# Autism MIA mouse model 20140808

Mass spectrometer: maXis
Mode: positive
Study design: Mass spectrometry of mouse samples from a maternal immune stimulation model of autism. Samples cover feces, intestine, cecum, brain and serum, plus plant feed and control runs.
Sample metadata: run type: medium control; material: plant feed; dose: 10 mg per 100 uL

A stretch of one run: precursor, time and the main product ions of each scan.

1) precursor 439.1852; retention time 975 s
m/z 138.927: 0.34 | m/z 161.057: 0.33 | m/z 207.065: 0.32 | m/z 238.093: 0.49 | m/z 248.031: 0.34 | m/z 255.068: 0.32 | m/z 265.088: 0.43 | m/z 273.160: 0.33 | m/z 275.077: 0.35 | m/z 284.160: 0.39 | m/z 297.125: 0.37 | m/z 323.089: 0.64 | m/z 354.107: 0.32 | m/z 356.187: 0.34 | m/z 367.137: 0.37 | m/z 376.092: 0.37 | m/z 401.128: 0.32 | m/z 415.103: 0.41 | m/z 423.158: 0.47 | m/z 425.041: 0.33 | m/z 437.146: 0.70 | m/z 439.179: 1.00

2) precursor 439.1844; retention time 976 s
m/z 63.933: 0.36 | m/z 121.027: 0.35 | m/z 202.022: 0.40 | m/z 210.050: 0.47 | m/z 244.060: 0.40 | m/z 246.012: 0.39 | m/z 255.062: 0.59 | m/z 263.072: 0.38 | m/z 291.060: 0.53 | m/z 323.092: 0.50 | m/z 362.980: 0.43 | m/z 374.910: 0.36 | m/z 402.121: 0.36 | m/z 402.361: 0.43 | m/z 405.154: 0.36 | m/z 407.018: 0.36 | m/z 414.860: 0.37 | m/z 422.163: 0.60 | m/z 423.155: 0.53 | m/z 425.074: 0.36 | m/z 437.134: 1.00 | m/z 439.186: 0.92

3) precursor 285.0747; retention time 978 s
m/z 124.990: 0.32 | m/z 139.150: 0.27 | m/z 143.077: 0.27 | m/z 144.974: 0.30 | m/z 147.104: 0.27 | m/z 173.180: 0.34 | m/z 189.085: 0.28 | m/z 201.008: 0.46 | m/z 203.028: 0.27 | m/z 211.161: 0.28 | m/z 221.794: 0.30 | m/z 233.959: 0.29 | m/z 237.023: 0.45 | m/z 239.132: 0.31 | m/z 242.064: 0.51 | m/z 255.068: 0.28 | m/z 260.070: 0.30 | m/z 260.138: 0.34 | m/z 266.079: 0.57 | m/z 267.099: 0.36 | m/z 275.096: 0.35 | m/z 285.074: 1.00

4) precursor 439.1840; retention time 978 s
m/z 132.052: 0.20 | m/z 177.048: 0.23 | m/z 201.053: 0.33 | m/z 247.083: 0.24 | m/z 255.063: 0.38 | m/z 285.019: 0.22 | m/z 287.101: 0.21 | m/z 292.075: 0.21 | m/z 300.098: 0.21 | m/z 323.095: 1.00 | m/z 334.057: 0.22 | m/z 334.083: 0.20 | m/z 370.031: 0.21 | m/z 383.072: 0.21 | m/z 386.349: 0.29 | m/z 411.681: 0.21 | m/z 421.073: 0.21 | m/z 421.126: 0.27 | m/z 422.162: 0.35 | m/z 423.166: 0.21 | m/z 437.134: 0.30 | m/z 439.183: 0.73

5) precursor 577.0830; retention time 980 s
m/z 177.058: 0.36 | m/z 179.061: 0.37 | m/z 182.041: 0.36 | m/z 201.007: 0.45 | m/z 212.058: 0.39 | m/z 213.950: 0.36 | m/z 231.093: 0.37 | m/z 233.062: 0.40 | m/z 234.142: 0.39 | m/z 255.066: 1.00 | m/z 256.069: 0.70 | m/z 300.057: 0.37 | m/z 349.092: 0.40 | m/z 375.025: 0.42 | m/z 456.767: 0.38 | m/z 458.124: 0.42 | m/z 502.562: 0.36 | m/z 503.117: 0.36 | m/z 519.118: 0.41 | m/z 531.677: 0.36 | m/z 556.261: 0.38 | m/z 577.087: 0.66

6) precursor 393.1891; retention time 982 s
m/z 97.024: 0.18 | m/z 99.025: 0.16 | m/z 168.078: 0.20 | m/z 170.152: 0.16 | m/z 178.067: 0.16 | m/z 186.012: 0.17 | m/z 195.066: 0.17 | m/z 201.011: 0.32 | m/z 222.020: 0.22 | m/z 224.084: 0.17 | m/z 235.095: 0.18 | m/z 247.011: 0.18 | m/z 249.122: 0.17 | m/z 266.006: 0.18 | m/z 271.060: 0.30 | m/z 309.127: 0.17 | m/z 312.043: 0.17 | m/z 339.118: 0.17 | m/z 358.424: 0.24 | m/z 359.958: 0.17 | m/z 380.131: 0.19 | m/z 393.187: 1.00

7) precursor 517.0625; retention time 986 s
m/z 209.093: 0.15 | m/z 215.074: 0.16 | m/z 237.043: 0.18 | m/z 270.960: 0.14 | m/z 271.061: 1.00 | m/z 304.146: 0.17 | m/z 309.007: 0.35 | m/z 327.016: 0.48 | m/z 345.027: 0.82 | m/z 346.027: 0.28 | m/z 359.039: 0.26 | m/z 363.038: 0.66 | m/z 364.048: 0.15 | m/z 373.016: 0.41 | m/z 411.029: 0.17 | m/z 433.111: 0.43 | m/z 444.041: 0.14 | m/z 445.996: 0.14 | m/z 471.068: 0.30 | m/z 497.176: 0.14 | m/z 507.492: 0.23 | m/z 517.063: 0.34

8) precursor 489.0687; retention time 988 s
m/z 103.051: 0.20 | m/z 111.853: 0.21 | m/z 133.041: 0.20 | m/z 152.046: 0.19 | m/z 201.062: 0.20 | m/z 208.065: 0.21 | m/z 255.067: 0.49 | m/z 267.035: 0.20 | m/z 271.063: 1.00 | m/z 281.057: 0.20 | m/z 309.003: 0.31 | m/z 327.011: 0.21 | m/z 342.975: 0.19 | m/z 363.049: 0.21 | m/z 367.043: 0.20 | m/z 421.101: 0.19 | m/z 446.865: 0.50 | m/z 464.868: 0.22 | m/z 471.063: 0.40 | m/z 478.895: 0.20 | m/z 480.058: 0.19 | m/z 489.067: 0.25

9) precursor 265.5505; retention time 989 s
m/z 111.051: 0.40 | m/z 134.943: 0.34 | m/z 155.006: 0.50 | m/z 163.108: 0.32 | m/z 173.015: 0.44 | m/z 173.078: 0.35 | m/z 174.988: 0.32 | m/z 177.102: 0.36 | m/z 179.008: 0.34 | m/z 191.025: 0.54 | m/z 203.038: 0.37 | m/z 207.036: 0.30 | m/z 208.034: 0.35 | m/z 212.910: 0.30 | m/z 217.091: 0.36 | m/z 237.069: 0.32 | m/z 244.053: 0.39 | m/z 251.108: 0.35 | m/z 253.039: 0.32 | m/z 254.041: 1.00 | m/z 260.128: 0.37 | m/z 263.168: 0.38

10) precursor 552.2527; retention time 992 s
m/z 145.048: 0.59 | m/z 175.033: 0.77 | m/z 184.070: 0.69 | m/z 207.070: 0.57 | m/z 212.124: 0.68 | m/z 271.061: 0.84 | m/z 279.042: 0.63 | m/z 289.116: 0.67 | m/z 298.708: 0.57 | m/z 311.123: 0.57 | m/z 362.154: 0.72 | m/z 377.108: 0.62 | m/z 377.680: 0.77 | m/z 420.089: 0.59 | m/z 432.201: 0.67 | m/z 433.215: 0.60 | m/z 521.567: 0.67 | m/z 530.724: 0.70 | m/z 537.992: 0.70 | m/z 543.281: 1.00 | m/z 550.156: 0.67 | m/z 552.248: 0.63

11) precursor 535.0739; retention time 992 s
m/z 119.046: 0.45 | m/z 130.066: 0.51 | m/z 145.058: 0.55 | m/z 162.943: 0.50 | m/z 177.058: 0.46 | m/z 205.129: 0.50 | m/z 265.084: 0.50 | m/z 271.059: 0.79 | m/z 273.021: 0.51 | m/z 277.138: 0.63 | m/z 285.080: 1.00 | m/z 323.090: 0.49 | m/z 329.890: 0.48 | m/z 332.978: 0.59 | m/z 392.078: 0.48 | m/z 416.059: 0.47 | m/z 446.135: 0.67 | m/z 504.820: 0.62 | m/z 509.137: 0.50 | m/z 517.736: 0.49 | m/z 519.630: 0.61 | m/z 535.081: 0.63

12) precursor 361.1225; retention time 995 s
m/z 147.041: 1.00 | m/z 148.092: 0.52 | m/z 165.056: 0.51 | m/z 175.039: 0.84 | m/z 180.071: 0.52 | m/z 181.049: 1.00 | m/z 193.071: 0.51 | m/z 207.063: 0.94 | m/z 219.018: 0.56 | m/z 238.081: 0.56 | m/z 256.107: 0.59 | m/z 258.910: 0.72 | m/z 273.913: 0.55 | m/z 281.166: 0.52 | m/z 281.881: 0.57 | m/z 282.091: 0.57 | m/z 295.085: 0.54 | m/z 301.019: 0.52 | m/z 315.982: 0.59 | m/z 319.930: 0.53 | m/z 331.083: 0.65 | m/z 331.130: 0.54

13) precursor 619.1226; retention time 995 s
m/z 147.039: 0.43 | m/z 151.040: 0.42 | m/z 159.131: 0.48 | m/z 163.113: 0.45 | m/z 181.053: 0.65 | m/z 187.066: 0.39 | m/z 207.062: 0.70 | m/z 208.068: 1.00 | m/z 237.032: 0.46 | m/z 250.968: 0.45 | m/z 263.107: 0.50 | m/z 311.147: 0.43 | m/z 342.327: 0.40 | m/z 413.066: 0.55 | m/z 421.158: 0.45 | m/z 426.140: 0.39 | m/z 432.139: 0.40 | m/z 438.055: 0.40 | m/z 571.154: 0.42 | m/z 587.208: 0.42 | m/z 617.364: 0.43 | m/z 619.125: 0.86

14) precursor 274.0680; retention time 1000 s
m/z 144.078: 0.56 | m/z 156.081: 0.43 | m/z 178.055: 0.39 | m/z 192.028: 0.26 | m/z 198.128: 0.29 | m/z 198.936: 0.49 | m/z 200.148: 0.39 | m/z 214.929: 0.30 | m/z 216.939: 0.78 | m/z 229.095: 0.34 | m/z 230.077: 0.28 | m/z 230.941: 0.31 | m/z 234.007: 0.27 | m/z 234.953: 1.00 | m/z 241.079: 0.31 | m/z 249.144: 0.28 | m/z 252.932: 0.31 | m/z 252.962: 0.32 | m/z 256.133: 0.99 | m/z 257.076: 0.29 | m/z 272.135: 0.36 | m/z 274.068: 0.40

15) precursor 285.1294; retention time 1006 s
m/z 89.023: 0.33 | m/z 98.972: 0.35 | m/z 153.022: 0.31 | m/z 157.093: 0.30 | m/z 158.082: 0.37 | m/z 168.070: 0.32 | m/z 177.062: 0.30 | m/z 184.099: 0.31 | m/z 205.084: 0.30 | m/z 208.140: 0.34 | m/z 218.886: 0.37 | m/z 224.090: 0.39 | m/z 224.900: 0.34 | m/z 236.047: 0.41 | m/z 238.115: 0.29 | m/z 248.122: 0.33 | m/z 257.098: 0.32 | m/z 261.088: 0.32 | m/z 262.043: 0.30 | m/z 267.083: 0.31 | m/z 283.011: 0.32 | m/z 285.132: 1.00

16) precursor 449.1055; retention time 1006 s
m/z 130.066: 0.19 | m/z 136.060: 0.29 | m/z 146.995: 0.21 | m/z 151.040: 0.21 | m/z 180.143: 0.19 | m/z 239.063: 0.19 | m/z 243.082: 0.18 | m/z 263.084: 0.21 | m/z 268.718: 0.19 | m/z 277.083: 0.24 | m/z 287.057: 1.00 | m/z 332.884: 0.19 | m/z 333.065: 0.22 | m/z 339.129: 0.22 | m/z 353.067: 0.21 | m/z 387.088: 0.19 | m/z 397.003: 0.21 | m/z 404.209: 0.28 | m/z 407.061: 0.19 | m/z 415.070: 0.19 | m/z 432.813: 0.23 | m/z 449.102: 0.42

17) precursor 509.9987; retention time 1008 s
m/z 105.068: 0.40 | m/z 107.053: 0.46 | m/z 129.108: 0.37 | m/z 146.061: 0.42 | m/z 183.117: 0.40 | m/z 189.011: 0.40 | m/z 207.062: 0.38 | m/z 257.080: 0.38 | m/z 261.191: 0.40 | m/z 301.073: 0.57 | m/z 305.125: 0.40 | m/z 331.080: 1.00 | m/z 367.106: 0.38 | m/z 399.198: 0.40 | m/z 423.107: 0.43 | m/z 483.191: 0.40 | m/z 492.116: 0.40 | m/z 492.239: 0.42 | m/z 492.306: 0.38 | m/z 496.897: 0.42 | m/z 501.735: 0.43 | m/z 507.176: 0.49

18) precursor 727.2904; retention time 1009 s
m/z 117.047: 0.29 | m/z 147.065: 0.25 | m/z 163.082: 0.21 | m/z 177.056: 0.31 | m/z 235.147: 0.21 | m/z 263.058: 0.21 | m/z 387.115: 0.21 | m/z 402.108: 0.56 | m/z 427.143: 0.21 | m/z 447.101: 0.25 | m/z 464.158: 0.22 | m/z 468.131: 0.92 | m/z 502.985: 0.22 | m/z 525.111: 0.74 | m/z 526.114: 0.27 | m/z 545.180: 0.23 | m/z 563.707: 0.22 | m/z 572.700: 0.26 | m/z 619.662: 0.22 | m/z 647.009: 0.25 | m/z 706.265: 0.22 | m/z 727.300: 1.00

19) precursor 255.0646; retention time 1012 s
m/z 103.057: 0.18 | m/z 114.064: 0.18 | m/z 158.998: 0.17 | m/z 189.060: 0.18 | m/z 194.182: 0.19 | m/z 198.928: 0.24 | m/z 199.078: 0.33 | m/z 203.024: 0.19 | m/z 204.947: 0.19 | m/z 207.033: 0.21 | m/z 211.111: 0.19 | m/z 216.939: 0.41 | m/z 221.036: 0.17 | m/z 232.091: 0.19 | m/z 234.952: 1.00 | m/z 235.953: 0.21 | m/z 236.951: 0.20 | m/z 237.057: 0.19 | m/z 239.130: 0.38 | m/z 240.135: 0.19 | m/z 252.955: 0.28 | m/z 255.065: 0.45

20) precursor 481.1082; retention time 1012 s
m/z 99.854: 0.07 | m/z 122.070: 0.06 | m/z 138.091: 0.05 | m/z 159.028: 0.06 | m/z 168.031: 0.06 | m/z 177.038: 0.07 | m/z 192.105: 0.06 | m/z 237.031: 0.08 | m/z 245.085: 0.07 | m/z 249.942: 0.07 | m/z 251.056: 0.06 | m/z 255.061: 0.08 | m/z 271.061: 0.06 | m/z 274.045: 0.07 | m/z 277.046: 0.17 | m/z 280.004: 0.07 | m/z 317.060: 0.07 | m/z 336.115: 0.07 | m/z 403.366: 0.07 | m/z 468.109: 0.06 | m/z 472.150: 0.07 | m/z 481.110: 1.00

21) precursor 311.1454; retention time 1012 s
m/z 111.962: 0.32 | m/z 147.009: 0.30 | m/z 156.013: 0.29 | m/z 157.016: 0.30 | m/z 158.991: 0.35 | m/z 165.019: 0.47 | m/z 174.027: 0.99 | m/z 192.958: 0.28 | m/z 212.939: 0.33 | m/z 224.031: 0.33 | m/z 231.898: 0.33 | m/z 249.039: 0.56 | m/z 255.065: 0.91 | m/z 258.043: 0.51 | m/z 267.058: 0.47 | m/z 268.927: 0.32 | m/z 276.054: 1.00 | m/z 276.900: 0.59 | m/z 293.007: 0.38 | m/z 294.919: 0.42 | m/z 309.126: 0.68 | m/z 309.160: 0.59

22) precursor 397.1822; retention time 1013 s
m/z 140.113: 0.10 | m/z 147.062: 0.10 | m/z 170.905: 0.09 | m/z 171.212: 0.10 | m/z 201.002: 0.14 | m/z 203.182: 0.11 | m/z 222.084: 0.10 | m/z 229.035: 0.10 | m/z 244.068: 0.12 | m/z 256.066: 0.14 | m/z 257.078: 0.10 | m/z 257.118: 0.10 | m/z 269.079: 0.11 | m/z 301.073: 0.10 | m/z 326.880: 0.11 | m/z 330.084: 0.09 | m/z 354.893: 0.11 | m/z 362.331: 0.09 | m/z 364.124: 0.11 | m/z 371.072: 0.10 | m/z 395.245: 0.12 | m/z 397.182: 1.00

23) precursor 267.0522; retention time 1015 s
m/z 97.030: 0.76 | m/z 112.992: 0.66 | m/z 152.061: 0.91 | m/z 162.058: 0.84 | m/z 174.105: 0.72 | m/z 180.949: 0.65 | m/z 192.069: 0.65 | m/z 200.045: 1.00 | m/z 201.049: 0.69 | m/z 206.082: 0.65 | m/z 209.954: 0.65 | m/z 225.148: 0.74 | m/z 227.092: 0.66 | m/z 228.049: 0.79 | m/z 230.929: 0.81 | m/z 248.078: 0.79 | m/z 248.959: 0.79 | m/z 255.065: 0.74 | m/z 257.029: 0.72 | m/z 258.092: 0.96 | m/z 262.936: 0.91 | m/z 265.059: 0.76

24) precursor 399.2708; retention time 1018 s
m/z 162.055: 0.27 | m/z 206.156: 0.23 | m/z 215.060: 0.22 | m/z 239.024: 0.22 | m/z 245.002: 0.23 | m/z 246.071: 0.26 | m/z 255.065: 0.27 | m/z 257.089: 0.26 | m/z 291.074: 0.28 | m/z 301.057: 0.22 | m/z 307.335: 0.23 | m/z 313.171: 0.27 | m/z 331.084: 0.28 | m/z 343.096: 0.27 | m/z 359.867: 0.27 | m/z 361.215: 0.22 | m/z 382.118: 0.27 | m/z 391.144: 0.21 | m/z 396.049: 0.24 | m/z 397.182: 1.00 | m/z 397.253: 0.44 | m/z 399.270: 0.54

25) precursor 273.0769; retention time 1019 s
m/z 126.876: 0.19 | m/z 147.048: 0.17 | m/z 153.018: 0.24 | m/z 156.998: 0.16 | m/z 158.928: 0.17 | m/z 173.013: 0.16 | m/z 175.088: 0.17 | m/z 193.085: 0.15 | m/z 194.045: 0.17 | m/z 198.931: 0.15 | m/z 208.932: 0.18 | m/z 216.085: 0.16 | m/z 216.940: 0.28 | m/z 227.084: 0.18 | m/z 230.926: 0.24 | m/z 233.033: 0.18 | m/z 234.949: 1.00 | m/z 240.027: 0.15 | m/z 242.059: 0.16 | m/z 242.118: 0.16 | m/z 257.973: 0.20 | m/z 260.911: 0.17

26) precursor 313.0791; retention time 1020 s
m/z 142.188: 0.20 | m/z 156.998: 0.21 | m/z 158.998: 0.19 | m/z 165.021: 0.28 | m/z 166.019: 0.19 | m/z 174.023: 0.44 | m/z 181.081: 0.21 | m/z 186.029: 0.23 | m/z 227.075: 0.18 | m/z 234.065: 0.21 | m/z 242.065: 0.20 | m/z 245.992: 0.21 | m/z 249.053: 0.19 | m/z 258.903: 0.19 | m/z 261.113: 0.19 | m/z 269.089: 1.00 | m/z 276.904: 0.39 | m/z 278.906: 0.22 | m/z 294.918: 0.60 | m/z 296.915: 0.26 | m/z 311.027: 0.22 | m/z 313.082: 0.58

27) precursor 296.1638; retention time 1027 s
m/z 139.037: 0.27 | m/z 145.027: 0.22 | m/z 145.051: 0.21 | m/z 163.063: 0.25 | m/z 194.018: 0.23 | m/z 195.086: 0.26 | m/z 202.002: 0.21 | m/z 204.984: 0.22 | m/z 221.022: 0.21 | m/z 224.089: 0.22 | m/z 232.929: 0.20 | m/z 240.135: 0.19 | m/z 248.946: 0.21 | m/z 253.113: 0.29 | m/z 266.122: 0.26 | m/z 267.119: 0.27 | m/z 275.985: 0.19 | m/z 281.135: 0.59 | m/z 283.147: 0.21 | m/z 288.248: 0.20 | m/z 294.136: 0.20 | m/z 296.164: 1.00

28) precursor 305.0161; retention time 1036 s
m/z 82.080: 0.28 | m/z 90.879: 0.27 | m/z 108.043: 0.26 | m/z 142.988: 0.30 | m/z 154.939: 0.28 | m/z 179.130: 0.38 | m/z 182.995: 0.29 | m/z 190.125: 0.29 | m/z 200.050: 0.27 | m/z 201.008: 0.38 | m/z 205.064: 0.28 | m/z 215.068: 0.41 | m/z 219.015: 0.26 | m/z 234.166: 0.29 | m/z 245.999: 0.28 | m/z 269.204: 0.27 | m/z 271.060: 1.00 | m/z 276.170: 0.27 | m/z 277.029: 0.30 | m/z 286.861: 0.28 | m/z 286.932: 0.28 | m/z 290.212: 0.45

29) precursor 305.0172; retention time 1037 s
m/z 146.035: 0.14 | m/z 147.017: 0.16 | m/z 152.980: 0.16 | m/z 153.019: 0.16 | m/z 157.111: 0.15 | m/z 165.010: 0.15 | m/z 171.025: 0.18 | m/z 177.052: 0.19 | m/z 193.008: 0.17 | m/z 219.017: 0.16 | m/z 230.078: 0.15 | m/z 234.952: 0.18 | m/z 248.018: 0.14 | m/z 249.103: 0.15 | m/z 254.056: 0.15 | m/z 255.062: 0.15 | m/z 260.122: 0.15 | m/z 263.908: 0.16 | m/z 271.062: 1.00 | m/z 276.171: 0.14 | m/z 281.928: 0.20 | m/z 286.121: 0.17

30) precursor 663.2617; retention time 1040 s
m/z 128.044: 0.29 | m/z 177.052: 0.41 | m/z 259.023: 0.28 | m/z 261.076: 0.41 | m/z 271.062: 1.00 | m/z 301.120: 0.38 | m/z 315.015: 0.29 | m/z 373.656: 0.30 | m/z 379.081: 0.28 | m/z 404.154: 0.31 | m/z 444.917: 0.30 | m/z 455.079: 0.43 | m/z 460.178: 0.36 | m/z 472.150: 0.61 | m/z 505.181: 0.52 | m/z 506.195: 0.34 | m/z 519.115: 0.29 | m/z 552.576: 0.29 | m/z 645.257: 0.48 | m/z 646.253: 0.30 | m/z 661.133: 0.71 | m/z 663.271: 0.85
